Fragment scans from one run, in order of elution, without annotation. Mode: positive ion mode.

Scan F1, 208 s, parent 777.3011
244.097   8
253.116   8
270.073   10
301.154   7
345.067   8
392.933   10
395.161   9
405.024   7
434.940   7
449.123   10
463.184   100
464.190   24
465.149   8
465.188   7
472.530   8
474.152   10
507.937   9
525.127   8
535.792   9
543.417   8
566.991   7
568.076   8
572.363   7
621.839   9
632.507   11
662.595   10
700.016   7
753.880   11

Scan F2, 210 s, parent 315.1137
105.035   12
140.121   3
149.060   100
150.064   13
151.133   2
213.003   2
227.017   2
277.227   3

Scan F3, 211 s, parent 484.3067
109.098   6
188.141   6
203.049   9
220.990   6
233.137   7
242.136   6
261.021   6
276.977   6
303.132   6
313.257   7
327.028   8
330.067   8
334.990   6
345.898   8
355.074   6
367.925   6
375.244   7
405.405   9
440.517   9
455.710   9
456.956   6
465.298   8
467.238   7
471.721   7
472.224   7
482.277   7
482.321   12
484.307   100

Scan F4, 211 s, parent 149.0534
77.036   12
84.962   12
105.034   100
114.087   10
121.031   10

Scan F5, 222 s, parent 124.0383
84.045   27
113.965   30
124.035   100

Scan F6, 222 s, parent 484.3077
87.057   8
105.035   7
106.051   8
111.064   8
119.088   8
161.134   7
171.119   7
176.140   7
196.126   7
199.142   7
209.128   9
210.109   9
214.062   7
277.043   9
294.225   9
295.259   8
330.895   8
337.105   34
356.022   9
357.205   8
371.264   12
420.160   8
428.168   7
440.167   8
456.938   8
466.302   13
470.254   7
484.308   100

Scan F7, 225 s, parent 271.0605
125.117   6
127.054   5
138.134   6
144.002   7
149.024   7
152.007   6
157.021   5
159.029   6
165.010   7
196.088   6
201.003   9
202.129   5
211.102   5
223.024   6
223.096   9
227.086   6
230.045   5
230.141   9
239.004   6
244.046   6
244.080   7
249.079   6
250.935   12
253.065   7
255.126   8
265.077   8
267.049   6
271.063   100

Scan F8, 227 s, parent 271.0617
115.076   6
141.067   7
148.089   6
149.025   5
153.019   12
155.120   5
157.103   4
163.147   5
170.078   6
175.006   5
175.115   6
183.092   6
185.036   5
205.042   4
212.052   6
212.988   7
215.071   11
221.226   7
225.027   6
241.124   17
243.067   18
243.264   11
244.065   4
251.158   11
269.210   6
271.058   100

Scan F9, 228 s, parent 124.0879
80.047   9
84.963   9
102.970   9
107.061   7
124.087   100

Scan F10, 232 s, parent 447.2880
115.054   7
124.120   6
145.065   7
157.019   7
178.019   7
220.189   8
233.047   9
233.940   8
235.071   10
237.168   7
238.104   8
240.900   8
247.089   10
277.136   6
287.074   6
336.142   8
340.040   8
350.916   7
354.289   8
358.660   8
360.017   8
376.137   15
395.049   7
406.147   7
407.057   9
431.261   13
445.257   14
447.295   100

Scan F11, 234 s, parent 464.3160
97.061   8
112.051   10
127.098   12
145.027   9
154.022   11
165.093   11
213.106   8
226.961   8
235.136   12
271.207   11
274.179   9
275.196   9
285.186   8
293.220   10
301.160   10
303.111   13
324.148   11
337.057   11
337.120   10
351.057   11
376.327   9
396.923   8
409.960   8
415.040   10
438.962   9
447.316   12
449.989   11
464.315   100

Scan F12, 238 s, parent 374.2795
123.117   4
131.088   4
133.101   8
145.103   5
149.133   3
159.114   4
161.134   4
167.104   3
170.113   4
173.132   5
181.121   7
185.133   4
191.109   4
197.135   4
213.166   12
221.155   4
227.147   5
227.185   5
229.167   5
245.152   5
247.171   4
262.190   4
337.234   4
338.251   5
355.211   4
355.265   100
356.272   28
357.266   4

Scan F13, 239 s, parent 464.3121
125.063   5
136.087   4
179.088   4
181.940   6
195.116   4
249.927   5
278.147   8
285.168   4
332.113   4
337.100   6
343.928   7
345.084   5
347.159   5
360.840   4
377.282   5
389.246   7
398.458   4
399.252   5
404.977   4
423.927   4
424.036   6
429.184   4
445.288   4
449.214   5
455.284   4
462.195   5
462.294   5
464.317   100

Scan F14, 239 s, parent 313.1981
105.034   14
128.900   2
149.060   100
150.060   5
172.946   2
267.989   2
272.164   2
275.117   2
277.134   2
298.141   2
309.073   2
313.199   15

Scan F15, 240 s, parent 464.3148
94.065   7
135.085   12
143.090   11
161.050   7
180.109   6
185.127   6
200.109   7
201.104   7
211.121   6
221.868   6
285.166   8
299.154   10
301.951   12
330.158   7
343.218   7
344.142   7
366.979   9
370.240   7
384.325   9
394.271   8
397.238   7
405.276   13
406.286   10
411.701   8
414.960   8
422.307   9
446.303   10
464.312   100

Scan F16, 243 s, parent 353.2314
83.088   9
99.049   7
115.084   5
122.054   6
143.093   7
157.099   9
167.995   7
175.142   5
196.145   6
202.027   6
205.012   5
207.136   5
213.166   9
221.163   7
228.070   7
253.109   6
254.200   6
261.220   5
268.058   6
273.115   5
275.904   5
282.093   11
299.211   7
320.672   7
337.221   6
337.260   5
351.208   5
353.231   100

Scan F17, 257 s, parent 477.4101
98.910   7
155.090   8
157.020   7
159.121   10
163.117   8
225.167   7
229.156   7
235.039   6
278.126   10
279.041   8
280.250   8
337.104   11
346.969   6
371.182   6
386.274   7
400.337   7
400.989   8
424.754   7
426.094   7
428.470   7
429.186   8
434.342   7
441.307   9
441.380   25
442.387   8
459.397   20
475.308   10
477.404   100

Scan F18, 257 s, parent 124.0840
84.044   6
98.059   7
124.086   100

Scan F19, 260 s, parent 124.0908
84.043   11
99.950   5
116.972   7
124.089   100

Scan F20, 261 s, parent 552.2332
89.058   19
124.079   13
147.123   12
221.134   11
251.097   23
267.168   11
295.145   13
303.139   17
305.158   10
308.187   14
350.195   12
395.227   21
408.654   12
413.233   47
424.489   12
431.254   11
436.245   15
448.266   11
481.149   11
488.102   11
493.193   16
502.300   12
511.205   41
512.206   18
528.329   13
529.160   27
529.215   100
530.217   40

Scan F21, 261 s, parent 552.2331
80.054   5
133.085   6
155.103   9
201.156   5
258.970   7
268.755   6
337.117   6
337.258   6
348.279   5
395.227   30
396.227   6
413.239   58
414.238   7
431.248   42
434.679   5
449.254   7
449.278   8
481.280   6
493.196   31
494.193   8
511.202   33
512.211   9
513.305   5
529.216   100
530.222   19
531.211   10
539.029   5
549.228   8

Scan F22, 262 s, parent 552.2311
89.059   6
143.087   4
175.150   4
291.123   5
297.914   5
317.107   6
322.139   4
337.103   4
347.049   5
363.084   4
367.068   5
395.225   19
396.230   7
407.063   4
413.237   23
414.245   6
431.245   11
432.255   7
493.202   25
494.201   10
503.559   5
511.205   34
512.199   5
529.215   100
530.218   41
531.220   10
550.445   4
552.233   5

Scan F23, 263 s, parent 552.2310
163.148   5
251.095   3
269.118   5
303.124   4
349.056   4
395.223   13
411.224   4
413.240   30
414.241   12
418.893   4
431.244   7
432.257   6
448.212   3
449.261   9
450.252   4
493.195   33
494.170   3
495.218   4
496.544   3
505.221   3
511.203   32
512.209   11
513.214   4
529.099   4
529.217   100
530.218   17
531.211   8
533.220   4

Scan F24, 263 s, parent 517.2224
101.076   11
130.052   12
135.116   7
142.938   100
151.066   6
160.952   12
169.094   6
203.180   10
221.131   7
244.938   8
324.335   6
345.165   8
350.109   8
351.039   8
365.120   9
431.280   8
440.974   6
444.739   7
467.314   7
467.987   7
469.671   8
472.146   12
475.002   16
475.720   7
495.027   7
503.338   7
515.337   10
517.220   51

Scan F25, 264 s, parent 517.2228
89.061   7
115.077   7
137.131   6
140.072   6
142.940   100
149.986   5
160.945   9
178.055   5
181.118   6
220.069   5
225.110   5
225.987   5
235.206   5
270.231   5
316.082   6
326.102   8
341.073   7
438.192   7
454.413   6
456.295   5
459.155   5
461.284   6
481.135   7
485.331   7
501.275   5
514.402   5
515.244   6
517.220   49

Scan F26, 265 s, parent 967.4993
142.940   14
169.124   8
229.148   14
232.129   8
318.180   8
357.271   10
358.289   25
392.320   8
397.277   100
398.280   44
459.102   11
481.226   8
495.259   15
513.257   8
549.211   10
549.249   12
562.246   8
599.983   8
683.172   9
709.341   9
751.023   8
760.915   11
765.799   11
796.406   8
870.511   12
887.566   9
888.554   8
918.536   8

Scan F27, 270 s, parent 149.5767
77.037   23
105.034   100
107.040   9
132.001   19
133.095   14
140.031   14
146.029   17

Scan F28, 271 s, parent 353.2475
95.083   45
101.059   46
133.102   25
145.102   37
147.116   29
149.058   27
161.135   34
171.121   26
173.117   21
173.139   21
175.117   22
179.087   29
185.139   24
189.163   22
209.130   22
213.165   25
215.180   27
219.133   22
235.165   23
239.181   25
254.196   21
275.189   25
300.922   25
317.232   31
332.129   26
335.248   42
351.219   22
353.253   100

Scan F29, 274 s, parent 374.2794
119.086   3
131.086   2
133.102   3
145.101   5
147.119   3
157.101   2
159.118   5
185.132   3
197.134   2
199.149   5
211.148   2
213.164   6
227.144   3
227.181   4
239.182   8
240.183   2
245.156   8
254.205   6
273.187   3
319.243   3
337.253   5
355.265   100
356.268   27
357.271   3
374.278   9

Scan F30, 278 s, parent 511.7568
83.048   6
84.085   7
107.089   11
129.056   9
170.995   6
181.029   5
189.008   16
203.027   6
219.033   7
237.027   10
279.042   13
280.007   5
280.037   6
293.020   9
324.102   6
337.109   13
341.306   6
365.157   7
425.109   6
481.093   25
482.094   6
491.243   13
500.249   100
500.758   56
501.257   19
502.737   8
503.507   6
511.756   8

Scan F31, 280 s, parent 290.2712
81.051   8
95.053   8
103.033   6
122.030   5
131.019   13
154.939   7
167.040   5
182.046   6
186.056   6
220.932   5
228.146   6
237.151   11
242.251   31
243.256   12
271.208   5
272.264   17
286.079   6
286.267   5
290.272   100

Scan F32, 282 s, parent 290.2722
101.061   7
111.117   5
115.008   6
143.085   7
151.115   8
175.149   6
177.011   6
217.195   6
220.929   7
224.930   5
235.089   6
239.087   6
242.250   15
243.253   14
263.872   6
271.979   6
290.271   100

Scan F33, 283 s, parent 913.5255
129.054   8
135.117   9
141.019   25
147.068   14
159.028   15
163.152   8
189.168   8
203.180   18
207.176   9
217.198   8
219.173   8
221.188   8
247.206   11
279.111   21
311.276   8
329.280   8
423.367   71
424.371   21
441.377   100
442.378   20
599.399   16
605.446   11
617.413   9
618.416   10
635.422   18
636.427   11
781.467   9
782.482   8

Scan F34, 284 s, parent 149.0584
91.052   5
105.036   32
130.087   5
149.061   100

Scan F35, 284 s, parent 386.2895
85.030   35
95.083   52
97.100   33
109.099   61
125.096   23
144.097   29
149.057   64
150.056   25
161.093   51
163.153   36
183.177   100
197.011   30
203.152   29
232.131   34
233.178   29
235.168   25
249.021   35
260.132   30
276.913   23
302.000   25
304.186   24
332.107   24
335.233   36
343.226   25
345.168   24
353.217   29
368.166   45
370.078   33

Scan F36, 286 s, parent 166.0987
83.013   5
84.960   21
102.972   8
120.978   9
124.086   54
125.098   5
125.987   7
140.032   7
144.001   11
166.098   100

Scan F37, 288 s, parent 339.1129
337.106   100
339.117   10

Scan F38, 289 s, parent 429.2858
97.076   7
103.051   7
115.959   8
127.010   10
127.053   8
161.023   5
177.017   6
191.919   6
197.023   7
197.131   6
207.024   10
215.019   7
216.176   6
234.936   7
251.723   8
330.140   8
360.168   6
365.285   10
367.168   7
374.271   6
377.666   7
381.970   7
386.069   8
409.052   6
413.309   33
414.315   8
427.242   10
429.285   100

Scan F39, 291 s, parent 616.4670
117.090   41
175.135   100
204.976   33
212.916   49
227.929   43
232.922   39
243.933   31
245.940   74
247.935   70
252.931   32
265.950   31
287.950   56
288.932   35
289.945   66
351.962   38
365.326   28
383.332   67
384.338   39
393.971   58
413.985   47
415.973   32
455.992   62
475.994   50
477.970   48
511.212   32
540.006   68
599.453   36
616.473   92

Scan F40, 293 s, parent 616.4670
117.090   31
233.173   38
243.931   22
244.924   18
245.938   37
246.926   45
247.910   19
248.916   30
265.947   22
266.926   24
269.939   21
272.942   19
274.933   19
287.954   22
288.964   22
290.935   30
292.936   21
329.959   22
331.956   43
383.336   30
393.975   21
413.239   19
475.994   32
477.990   36
540.013   41
558.016   32
599.448   42
616.472   100

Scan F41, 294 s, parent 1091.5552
81.025   6
128.042   5
129.055   7
137.022   7
168.037   6
299.078   9
303.143   6
318.863   7
331.101   15
337.119   7
415.123   11
427.120   7
445.141   6
446.138   6
507.137   33
508.125   10
558.934   7
581.767   6
634.264   5
671.131   5
674.574   7
720.567   7
783.461   6
791.098   7
798.234   5
821.043   5
945.535   6
1091.548   100

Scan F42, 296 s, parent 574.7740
128.010   10
147.114   9
149.126   10
194.067   10
207.997   10
215.185   11
225.077   11
279.032   12
285.148   12
313.278   10
338.387   10
349.191   10
436.186   14
478.530   10
481.087   24
489.495   10
491.241   9
498.009   9
513.215   10
523.312   10
541.258   10
556.513   11
563.271   100
563.683   12
563.767   85
564.754   9
572.438   11
574.782   11

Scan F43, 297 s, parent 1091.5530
140.071   8
185.037   11
192.934   8
242.042   11
269.072   8
299.070   8
427.117   11
491.101   7
507.134   39
525.139   11
532.273   8
579.362   11
608.374   7
614.925   8
618.709   8
675.046   10
740.390   9
905.104   8
928.555   7
944.076   7
948.783   9
963.353   6
974.466   7
991.500   7
1004.011   9
1015.060   10
1019.050   7
1091.551   100

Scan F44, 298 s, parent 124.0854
82.075   5
105.073   6
107.062   7
118.013   5
124.088   100

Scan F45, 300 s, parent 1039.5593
127.037   9
145.050   28
147.064   10
161.131   10
163.151   12
201.164   13
203.182   16
217.196   13
227.180   8
405.349   22
423.367   100
424.364   30
441.373   10
442.381   11
567.411   57
568.407   26
585.418   19
586.424   12
587.431   9
599.395   14
726.434   10
731.495   10
743.455   18
744.437   9
761.455   16
762.467   17
893.502   12
894.495   10

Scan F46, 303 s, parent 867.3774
120.093   2
437.199   4
453.093   3
453.169   100
453.239   3
454.168   30
455.169   11
584.973   2

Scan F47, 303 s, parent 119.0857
100.115   24
119.086   100

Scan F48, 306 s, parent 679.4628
107.086   5
135.060   8
179.062   6
214.949   6
219.095   7
228.975   5
241.241   5
287.040   7
315.092   6
326.208   5
337.106   36
338.102   6
352.939   9
365.025   6
365.074   5
365.139   100
366.132   8
437.195   6
508.357   7
522.733   6
526.964   10
536.506   7
537.481   10
538.531   10
591.039   5
626.320   7
677.219   8
679.471   64

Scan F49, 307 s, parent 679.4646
80.947   3
106.067   3
178.023   4
192.976   2
199.128   3
204.090   3
230.944   2
243.097   2
263.077   2
267.023   3
320.973   2
337.047   3
337.110   16
338.105   3
365.100   4
365.141   20
366.138   10
368.999   2
537.520   3
538.526   3
540.312   4
549.012   2
550.804   3
579.950   3
584.872   2
646.601   2
677.220   2
679.468   100

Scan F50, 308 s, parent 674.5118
109.069   15
115.966   14
117.090   55
137.045   12
159.143   15
175.133   29
193.046   14
197.014   16
216.928   13
233.170   18
291.218   24
334.898   15
337.102   40
347.193   13
354.391   23
365.138   100
366.149   14
392.185   14
395.213   14
503.191   13
536.537   15
543.270   16
558.125   14
563.652   13
648.483   14
657.458   15
657.487   13
674.514   100

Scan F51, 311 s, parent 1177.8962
175.150   2
215.181   2
339.268   3
357.281   100
358.285   24
359.290   3
375.292   10
376.295   3
785.599   28
786.601   16
787.607   4

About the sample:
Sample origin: Homo sapiens
Mass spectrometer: impact
Run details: clinical group: healthy; time: day 2; method: C18 reverse phase, ESI positive, Maxis Impact HD; extract: ethanol-water (9:1); material: feces
Project: Malawi Legume Study
Accession: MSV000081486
